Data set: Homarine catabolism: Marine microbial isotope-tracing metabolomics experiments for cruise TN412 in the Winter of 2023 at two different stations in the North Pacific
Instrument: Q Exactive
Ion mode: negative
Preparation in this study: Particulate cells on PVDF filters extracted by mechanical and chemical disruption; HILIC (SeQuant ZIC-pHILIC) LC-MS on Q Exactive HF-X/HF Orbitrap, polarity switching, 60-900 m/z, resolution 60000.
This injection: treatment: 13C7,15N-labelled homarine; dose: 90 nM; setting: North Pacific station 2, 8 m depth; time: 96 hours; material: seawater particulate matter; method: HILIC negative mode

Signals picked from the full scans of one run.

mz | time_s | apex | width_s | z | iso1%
258.733 | 603 | 7.7e4 | 10 | - | -
61.037 | 603 | 5.1e4 | 22 | - | -
118.040 | 604 | 4.9e5 | 49 | - | -
100.985 | 604 | 2.0e5 | 22 | - | -
176.983 | 604 | 8.2e4 | 39 | - | -
124.990 | 604 | 7.2e4 | 5 | - | -
93.028 | 604 | 6.3e4 | 14 | - | -
115.050 | 604 | 5.9e4 | 20 | - | -
103.998 | 604 | 5.9e4 | 37 | - | -
157.123 | 604 | 7.5e4 | 42 | - | -
333.019 | 605 | 5.0e4 | 15 | - | -
170.996 | 606 | 6.3e4 | 21 | - | -
141.066 | 608 | 1.3e5 | 13 | - | -
61.027 | 608 | 7.0e4 | 22 | - | -
253.093 | 609 | 3.5e5 | 11 | 1 | 13
76.990 | 609 | 1.6e5 | 53 | - | -
214.783 | 609 | 1.3e5 | 12 | - | -
216.780 | 609 | 1.3e5 | 13 | - | -
212.786 | 609 | 6.7e4 | 14 | - | -
194.982 | 609 | 5.3e4 | 27 | - | -
289.070 | 610 | 1.7e5 | 12 | - | -
291.067 | 610 | 5.0e4 | 11 | - | -
218.778 | 610 | 5.0e4 | 15 | - | -
92.927 | 614 | 5.1e5 | 5 | - | -
167.836 | 614 | 7.9e4 | 17 | - | -
61.001 | 614 | 2.9e5 | 6 | - | -
199.805 | 614 | 1.6e5 | 5 | - | -
169.833 | 614 | 7.0e4 | 20 | - | -
172.829 | 615 | 2.9e5 | 25 | - | -
180.066 | 615 | 1.7e5 | 17 | - | -
260.981 | 615 | 5.5e4 | 9 | - | -
170.833 | 616 | 4.9e5 | 23 | - | -
136.891 | 616 | 2.6e5 | 26 | - | -
215.033 | 616 | 2.5e5 | 12 | - | -
213.089 | 616 | 7.3e4 | 11 | - | -
93.028 | 616 | 6.5e4 | 26 | - | -
119.035 | 616 | 5.9e4 | 38 | - | -
126.030 | 616 | 5.0e4 | 8 | - | -
123.067 | 616 | 5.0e4 | 7 | - | -
168.836 | 617 | 2.9e5 | 25 | - | -
187.097 | 617 | 2.4e5 | 9 | - | -
174.828 | 617 | 1.1e5 | 19 | - | -
61.027 | 617 | 6.1e4 | 19 | - | -
176.825 | 618 | 5.3e4 | 19 | - | -
130.888 | 619 | 5.3e5 | 5 | - | -
217.030 | 619 | 8.7e4 | 15 | - | -
195.810 | 620 | 5.5e5 | 4 | - | -
160.841 | 620 | 5.3e5 | 4 | - | -
162.838 | 620 | 5.2e5 | 4 | - | -
199.805 | 620 | 3.2e5 | 4 | - | -
164.835 | 620 | 1.6e5 | 5 | - | -
140.046 | 620 | 1.3e5 | 12 | - | -
135.894 | 620 | 8.8e4 | 36 | - | -
230.105 | 620 | 6.3e4 | 45 | - | -
119.043 | 620 | 5.0e4 | 15 | - | -
258.908 | 620 | 4.8e4 | 16 | - | -
61.017 | 621 | 2.1e5 | 10 | - | -
136.990 | 621 | 7.0e4 | 15 | - | -
212.960 | 622 | 2.7e5 | 15 | - | -
79.956 | 622 | 1.3e5 | 16 | - | -
61.003 | 622 | 1.1e5 | 6 | - | -
156.001 | 622 | 1.0e5 | 27 | - | -
332.994 | 622 | 1.0e5 | 13 | - | -
158.908 | 623 | 4.8e4 | 28 | - | -
187.073 | 624 | 4.8e4 | 22 | - | -
248.925 | 624 | 1.9e5 | 12 | - | -
212.948 | 625 | 5.3e5 | 12 | 1 | 19
250.922 | 625 | 1.4e5 | 9 | - | -
140.872 | 625 | 5.1e4 | 30 | - | -
242.105 | 626 | 5.2e4 | 22 | - | -
241.085 | 626 | 5.0e4 | 31 | - | -
208.934 | 627 | 2.8e5 | 24 | - | -
136.877 | 627 | 1.3e5 | 29 | - | -
174.078 | 627 | 1.2e5 | 25 | - | -
286.912 | 627 | 9.1e4 | 16 | - | -
115.039 | 627 | 5.5e4 | 19 | - | -
138.019 | 627 | 5.3e4 | 23 | - | -
61.017 | 628 | 2.1e5 | 5 | - | -
84.019 | 628 | 1.8e5 | 8 | - | -
113.035 | 628 | 1.0e5 | 19 | - | -
232.925 | 628 | 7.2e4 | 19 | - | -
119.048 | 628 | 7.2e4 | 10 | - | -
160.028 | 628 | 6.4e4 | 18 | - | -
71.013 | 628 | 6.0e4 | 45 | - | -
199.062 | 628 | 5.7e4 | 21 | - | -
312.909 | 628 | 5.1e4 | 15 | - | -
136.051 | 629 | 5.5e5 | 15 | 1 | 7
82.029 | 629 | 5.0e5 | 12 | - | -
105.045 | 629 | 4.7e5 | 21 | - | -
81.045 | 629 | 4.1e5 | 20 | - | -
65.997 | 629 | 3.6e5 | 17 | - | -
125.035 | 629 | 2.0e5 | 16 | - | -
104.024 | 629 | 1.4e5 | 8 | - | -
160.062 | 629 | 1.4e5 | 8 | - | -
114.019 | 629 | 1.3e5 | 6 | - | -
140.046 | 629 | 1.2e5 | 19 | - | -
96.008 | 629 | 1.1e5 | 32 | - | -
159.905 | 629 | 1.0e5 | 16 | - | -
107.037 | 629 | 1.0e5 | 67 | - | -
80.024 | 629 | 9.7e4 | 8 | - | -
174.839 | 629 | 7.9e4 | 16 | - | -
229.084 | 629 | 7.3e4 | 8 | - | -
195.044 | 629 | 7.3e4 | 6 | - | -
146.951 | 629 | 7.1e4 | 12 | - | -
186.043 | 629 | 6.8e4 | 28 | - | -
101.023 | 629 | 6.6e4 | 19 | - | -
112.039 | 629 | 5.3e4 | 28 | - | -
155.910 | 630 | 5.1e5 | 40 | 1 | 15
210.931 | 630 | 1.2e5 | 23 | - | -
138.874 | 630 | 1.2e5 | 33 | - | -
213.089 | 630 | 1.1e5 | 17 | - | -
138.030 | 630 | 9.3e4 | 18 | - | -
182.928 | 630 | 8.9e4 | 13 | - | -
330.919 | 630 | 6.1e4 | 25 | - | -
151.051 | 630 | 6.1e4 | 19 | - | -
259.130 | 630 | 5.7e4 | 19 | - | -
176.836 | 630 | 5.4e4 | 17 | - | -
134.864 | 630 | 5.3e4 | 40 | - | -
174.025 | 630 | 5.1e4 | 6 | - | -
172.051 | 630 | 5.0e4 | 25 | - | -
212.939 | 630 | 4.8e4 | 9 | - | -
143.045 | 631 | 9.2e4 | 10 | - | -
150.886 | 631 | 8.5e4 | 26 | - | -
127.050 | 632 | 1.3e5 | 14 | - | -
270.964 | 633 | 1.7e5 | 14 | - | -
272.961 | 633 | 1.6e5 | 13 | - | -
144.954 | 633 | 1.4e5 | 10 | - | -
105.018 | 633 | 1.1e5 | 8 | - | -
175.072 | 633 | 5.2e4 | 15 | - | -
274.958 | 633 | 4.9e4 | 11 | - | -
164.835 | 634 | 2.9e5 | 6 | - | -
74.961 | 634 | 2.3e5 | 25 | - | -
89.013 | 634 | 1.9e5 | 70 | - | -
179.057 | 634 | 1.3e5 | 5 | - | -
180.931 | 634 | 1.3e5 | 12 | - | -
152.883 | 634 | 8.9e4 | 24 | - | -
117.020 | 634 | 8.8e4 | 7 | - | -
129.018 | 634 | 8.4e4 | 14 | - | -
132.867 | 634 | 7.7e4 | 35 | - | -
214.081 | 634 | 6.8e4 | 6 | - | -
132.039 | 634 | 6.3e4 | 11 | - | -
148.062 | 634 | 5.7e4 | 28 | - | -
135.019 | 634 | 5.6e4 | 27 | - | -
215.010 | 634 | 5.6e4 | 24 | - | -
136.051 | 635 | 5.2e5 | 14 | 1 | 6
172.028 | 635 | 1.1e5 | 22 | - | -
164.046 | 635 | 9.1e4 | 35 | - | -
243.100 | 635 | 6.4e4 | 47 | - | -
76.958 | 635 | 6.4e4 | 47 | - | -
209.060 | 635 | 6.2e4 | 12 | - | -
156.041 | 635 | 5.7e4 | 6 | - | -
93.045 | 635 | 5.3e4 | 28 | - | -
306.088 | 635 | 5.2e4 | 10 | - | -
110.925 | 636 | 4.3e5 | 15 | - | -
199.037 | 636 | 4.2e5 | 10 | - | -
234.135 | 636 | 6.7e4 | 11 | - | -
270.112 | 637 | 1.4e5 | 9 | - | -
268.801 | 637 | 5.2e4 | 30 | - | -
188.847 | 637 | 5.1e4 | 15 | - | -
169.098 | 639 | 5.9e4 | 17 | - | -
121.028 | 639 | 5.8e4 | 25 | - | -
133.886 | 641 | 2.9e5 | 26 | - | -
61.017 | 644 | 3.0e5 | 5 | - | -
246.057 | 644 | 2.2e5 | 54 | - | -
61.017 | 644 | 1.5e5 | 7 | - | -
304.034 | 645 | 2.2e5 | 9 | - | -
196.064 | 645 | 7.3e4 | 40 | - | -
257.962 | 645 | 5.1e4 | 6 | - | -
164.038 | 647 | 2.5e5 | 11 | - | -
120.056 | 648 | 4.6e5 | 25 | - | -
214.081 | 649 | 5.7e4 | 14 | - | -
183.951 | 651 | 5.7e4 | 25 | - | -
100.003 | 651 | 4.8e4 | 52 | - | -
162.838 | 653 | 5.5e5 | 4 | - | -
107.043 | 653 | 3.9e5 | 22 | - | -
197.808 | 653 | 3.9e5 | 3 | - | -
195.810 | 653 | 2.5e5 | 6 | - | -
164.835 | 653 | 2.0e5 | 6 | - | -
96.959 | 653 | 9.8e4 | 8 | - | -
93.960 | 653 | 5.5e4 | 6 | - | -
181.071 | 654 | 1.8e5 | 14 | - | -
152.995 | 656 | 1.3e5 | 17 | - | -
70.945 | 658 | 4.3e5 | 12 | - | -
112.998 | 659 | 8.8e4 | 24 | - | -
213.089 | 659 | 7.8e4 | 15 | - | -
167.020 | 661 | 1.2e5 | 11 | - | -
131.001 | 661 | 5.5e4 | 31 | - | -
191.056 | 662 | 1.1e5 | 12 | - | -
163.024 | 663 | 6.8e4 | 11 | - | -
398.909 | 663 | 5.4e4 | 13 | - | -
96.921 | 664 | 3.7e5 | 7 | - | -
248.053 | 664 | 2.5e5 | 12 | 1 | 9
303.002 | 664 | 1.3e5 | 8 | - | -
155.001 | 664 | 1.0e5 | 10 | - | -
165.040 | 664 | 6.8e4 | 19 | - | -
149.045 | 665 | 5.3e5 | 11 | 1 | 6
197.808 | 665 | 2.7e5 | 8 | - | -
164.835 | 665 | 2.5e5 | 8 | - | -
195.810 | 665 | 2.5e5 | 7 | - | -
199.805 | 665 | 1.6e5 | 8 | - | -
549.040 | 665 | 1.5e5 | 7 | 1 | 29
96.959 | 665 | 1.5e5 | 5 | - | -
606.986 | 665 | 9.5e4 | 9 | 1 | 49
150.886 | 665 | 7.2e4 | 5 | - | -
171.006 | 665 | 5.5e4 | 10 | - | -
344.040 | 666 | 2.3e5 | 10 | 1 | 13
157.010 | 666 | 1.0e5 | 8 | - | -
491.094 | 666 | 5.7e4 | 7 | - | -
302.990 | 667 | 2.6e5 | 11 | 1 | 22
342.960 | 667 | 1.3e5 | 10 | - | -
78.958 | 667 | 6.5e4 | 8 | - | -
199.004 | 667 | 8.6e4 | 10 | - | -
152.883 | 668 | 7.9e4 | 6 | - | -
167.078 | 668 | 5.2e4 | 8 | - | -
184.007 | 669 | 2.8e5 | 38 | - | -
112.985 | 669 | 2.3e5 | 43 | - | -
203.056 | 669 | 1.0e5 | 10 | - | -
112.922 | 670 | 5.6e5 | 44 | - | -
250.976 | 670 | 5.0e4 | 13 | - | -
68.995 | 672 | 7.7e4 | 35 | - | -
160.841 | 673 | 2.6e5 | 5 | - | -
195.810 | 673 | 8.8e4 | 5 | - | -
97.003 | 673 | 4.9e4 | 18 | - | -
144.969 | 674 | 9.7e4 | 13 | - | -
125.945 | 674 | 7.8e4 | 16 | - | -
303.980 | 674 | 5.1e4 | 17 | - | -
140.975 | 675 | 2.8e5 | 15 | - | -
87.971 | 675 | 2.7e5 | 16 | - | -
142.972 | 675 | 2.6e5 | 14 | - | -
195.976 | 675 | 2.5e5 | 12 | - | -
193.979 | 675 | 2.2e5 | 13 | - | -
89.969 | 675 | 2.0e5 | 13 | - | -
197.973 | 675 | 1.2e5 | 13 | - | -
236.114 | 675 | 1.1e5 | 11 | - | -
112.998 | 675 | 9.9e4 | 17 | - | -
123.948 | 675 | 7.5e4 | 17 | - | -
356.983 | 675 | 5.3e4 | 6 | - | -
74.939 | 676 | 2.3e5 | 17 | - | -
301.983 | 676 | 6.2e4 | 10 | - | -
106.922 | 676 | 5.7e4 | 12 | - | -
286.107 | 677 | 1.7e5 | 10 | - | -
191.019 | 677 | 1.1e5 | 10 | - | -
345.131 | 677 | 5.8e4 | 8 | - | -
117.018 | 678 | 3.3e5 | 26 | - | -
288.104 | 678 | 5.9e4 | 9 | - | -
128.900 | 679 | 1.9e5 | 46 | - | -
114.919 | 679 | 1.5e5 | 34 | - | -
92.959 | 679 | 3.0e5 | 6 | - | -
126.903 | 679 | 2.6e5 | 31 | - | -
118.050 | 680 | 2.6e5 | 6 | - | -
148.863 | 680 | 2.3e5 | 46 | - | -
150.886 | 680 | 6.8e4 | 6 | - | -
119.035 | 680 | 6.6e4 | 10 | - | -
88.003 | 681 | 1.8e5 | 31 | - | -
108.936 | 681 | 1.5e5 | 9 | - | -
94.956 | 681 | 1.5e5 | 9 | - | -
159.905 | 681 | 1.2e5 | 5 | - | -
208.934 | 681 | 8.9e4 | 8 | - | -
188.879 | 681 | 7.2e4 | 5 | - | -
206.846 | 681 | 6.6e4 | 4 | - | -
93.960 | 681 | 5.6e4 | 10 | - | -
168.916 | 681 | 5.4e4 | 5 | - | -
152.883 | 681 | 4.9e4 | 5 | - | -
162.838 | 682 | 2.2e5 | 8 | - | -
110.933 | 682 | 5.6e4 | 10 | - | -
164.839 | 682 | 4.8e4 | 5 | - | -
168.836 | 683 | 5.2e5 | 9 | - | -
172.829 | 683 | 4.5e5 | 9 | 1 | 9
115.003 | 683 | 3.0e5 | 9 | - | -
160.841 | 683 | 2.1e5 | 8 | - | -
116.959 | 683 | 8.0e4 | 7 | - | -
150.950 | 683 | 6.1e4 | 9 | - | -
197.808 | 684 | 3.1e5 | 9 | - | -
74.961 | 684 | 2.3e5 | 7 | - | -
80.916 | 684 | 2.2e5 | 17 | - | -
195.810 | 684 | 2.1e5 | 8 | - | -
199.805 | 684 | 1.3e5 | 8 | - | -
76.958 | 684 | 8.7e4 | 10 | - | -
132.867 | 684 | 8.6e4 | 6 | - | -
176.825 | 684 | 6.5e4 | 7 | - | -
61.004 | 684 | 5.0e4 | 8 | - | -
85.028 | 685 | 1.6e5 | 17 | - | -
129.018 | 686 | 3.9e5 | 19 | - | -
166.054 | 686 | 2.6e5 | 188 | 1 | 16
169.833 | 686 | 6.5e4 | 9 | - | -
172.976 | 686 | 5.4e4 | 18 | - | -
104.024 | 687 | 9.2e4 | 42 | - | -
72.008 | 688 | 5.6e4 | 17 | - | -
115.039 | 689 | 1.3e5 | 13 | - | -
141.003 | 690 | 7.9e4 | 15 | - | -
211.082 | 690 | 7.5e4 | 12 | - | -
117.045 | 690 | 5.9e4 | 15 | - | -
105.045 | 691 | 5.0e5 | 23 | - | -
133.051 | 691 | 3.7e5 | 62 | 1 | 9
203.093 | 691 | 7.5e4 | 35 | - | -
190.974 | 691 | 5.8e4 | 13 | - | -
172.051 | 691 | 5.8e4 | 25 | - | -
61.027 | 691 | 5.2e4 | 17 | - | -
122.071 | 691 | 5.1e4 | 36 | - | -
120.056 | 692 | 5.4e5 | 70 | - | -
243.099 | 692 | 1.1e5 | 13 | - | -
108.039 | 692 | 9.4e4 | 18 | - | -
110.043 | 692 | 8.4e4 | 18 | - | -
135.067 | 692 | 7.9e4 | 34 | - | -
222.995 | 692 | 6.3e4 | 13 | - | -
112.039 | 693 | 4.8e4 | 17 | - | -
154.061 | 694 | 2.0e5 | 15 | - | -
73.016 | 694 | 5.9e4 | 10 | - | -
164.065 | 694 | 5.5e4 | 11 | - | -
242.052 | 695 | 1.0e5 | 16 | - | -
88.039 | 696 | 2.7e5 | 9 | - | -
346.056 | 696 | 2.1e5 | 13 | - | -
228.064 | 696 | 1.8e5 | 9 | - | -
195.051 | 696 | 1.3e5 | 11 | - | -
255.233 | 696 | 1.3e5 | 217 | - | -
152.995 | 696 | 9.1e4 | 11 | - | -
237.002 | 696 | 8.3e4 | 13 | - | -
181.027 | 696 | 6.9e4 | 7 | - | -
294.070 | 696 | 5.8e4 | 9 | - | -
256.096 | 697 | 4.8e5 | 13 | 1 | 12
101.023 | 697 | 2.4e5 | 24 | - | -
242.080 | 697 | 2.0e5 | 12 | - | -
292.072 | 697 | 1.9e5 | 9 | - | -
143.034 | 697 | 8.5e4 | 21 | - | -
359.120 | 697 | 6.8e4 | 13 | - | -
89.023 | 698 | 3.6e5 | 21 | - | -
113.023 | 698 | 3.4e5 | 20 | - | -
179.056 | 698 | 2.9e5 | 16 | - | -
304.071 | 698 | 2.2e5 | 10 | - | -
330.061 | 698 | 1.7e5 | 14 | - | -
226.048 | 698 | 1.2e5 | 10 | - | -
214.081 | 699 | 1.2e5 | 13 | - | -
128.034 | 699 | 6.8e4 | 21 | - | -
100.984 | 700 | 3.7e5 | 4 | - | -
78.958 | 700 | 3.1e5 | 11 | - | -
192.988 | 700 | 1.9e5 | 7 | - | -
80.011 | 700 | 1.5e5 | 4 | - | -
381.111 | 700 | 1.0e5 | 8 | - | -
271.004 | 700 | 8.6e4 | 7 | - | -
481.047 | 700 | 8.2e4 | 10 | - | -
61.027 | 700 | 6.7e4 | 29 | - | -
119.034 | 700 | 6.5e4 | 15 | - | -
95.013 | 701 | 6.6e4 | 13 | - | -
138.970 | 701 | 5.3e4 | 10 | - | -
79.956 | 702 | 4.7e5 | 9 | - | -
165.040 | 702 | 1.9e5 | 11 | - | -
125.003 | 702 | 1.6e5 | 11 | - | -
77.968 | 702 | 9.2e4 | 12 | - | -
125.006 | 702 | 7.6e4 | 14 | - | -
61.017 | 703 | 3.6e5 | 14 | - | -
96.976 | 703 | 3.2e5 | 15 | - | -
101.060 | 703 | 1.4e5 | 216 | - | -
210.931 | 703 | 1.2e5 | 10 | - | -
185.045 | 703 | 1.2e5 | 10 | - | -
163.987 | 703 | 8.0e4 | 9 | - | -
158.072 | 703 | 7.3e4 | 28 | - | -
61.010 | 703 | 5.0e4 | 11 | - | -
95.975 | 704 | 1.3e5 | 17 | - | -
178.036 | 704 | 1.2e5 | 9 | - | -
297.973 | 704 | 1.0e5 | 8 | - | -
152.970 | 704 | 5.7e4 | 15 | - | -
95.979 | 705 | 5.2e5 | 16 | - | -
154.947 | 705 | 3.9e5 | 10 | - | -
208.934 | 705 | 2.9e5 | 7 | - | -
173.957 | 705 | 9.0e4 | 11 | - | -
78.966 | 705 | 8.4e4 | 14 | - | -
170.996 | 705 | 8.1e4 | 18 | - | -
72.992 | 705 | 7.7e4 | 33 | - | -
116.034 | 705 | 6.8e4 | 7 | - | -
132.019 | 705 | 6.7e4 | 15 | - | -
174.954 | 705 | 6.6e4 | 9 | - | -
136.051 | 706 | 5.5e5 | 56 | - | -
82.029 | 706 | 4.9e5 | 39 | - | -
122.035 | 706 | 4.8e5 | 41 | - | -
66.009 | 706 | 4.7e5 | 16 | - | -
81.045 | 706 | 4.5e5 | 144 | - | -
123.055 | 706 | 3.3e5 | 70 | - | -
138.066 | 706 | 2.0e5 | 52 | - | -
115.075 | 706 | 2.0e5 | 31 | - | -
321.050 | 706 | 2.0e5 | 11 | - | -
97.040 | 706 | 1.9e5 | 57 | - | -
134.960 | 706 | 1.5e5 | 18 | - | -
99.019 | 706 | 1.4e5 | 64 | - | -
137.035 | 706 | 1.2e5 | 56 | - | -
108.056 | 706 | 1.2e5 | 57 | - | -
194.905 | 706 | 1.1e5 | 12 | - | -
114.019 | 706 | 9.9e4 | 39 | - | -
94.004 | 706 | 9.8e4 | 7 | - | -
166.062 | 706 | 9.0e4 | 32 | - | -
139.050 | 706 | 8.9e4 | 8 | - | -
174.067 | 706 | 8.7e4 | 17 | - | -
237.124 | 706 | 8.0e4 | 28 | - | -
151.051 | 706 | 5.3e4 | 13 | - | -
130.040 | 707 | 4.7e5 | 53 | - | -
90.009 | 707 | 4.1e5 | 40 | - | -
150.066 | 707 | 3.7e5 | 54 | - | -
95.024 | 707 | 3.6e5 | 56 | - | -
80.964 | 707 | 3.5e5 | 29 | - | -
108.019 | 707 | 3.3e5 | 15 | - | -
162.067 | 707 | 3.0e5 | 35 | - | -
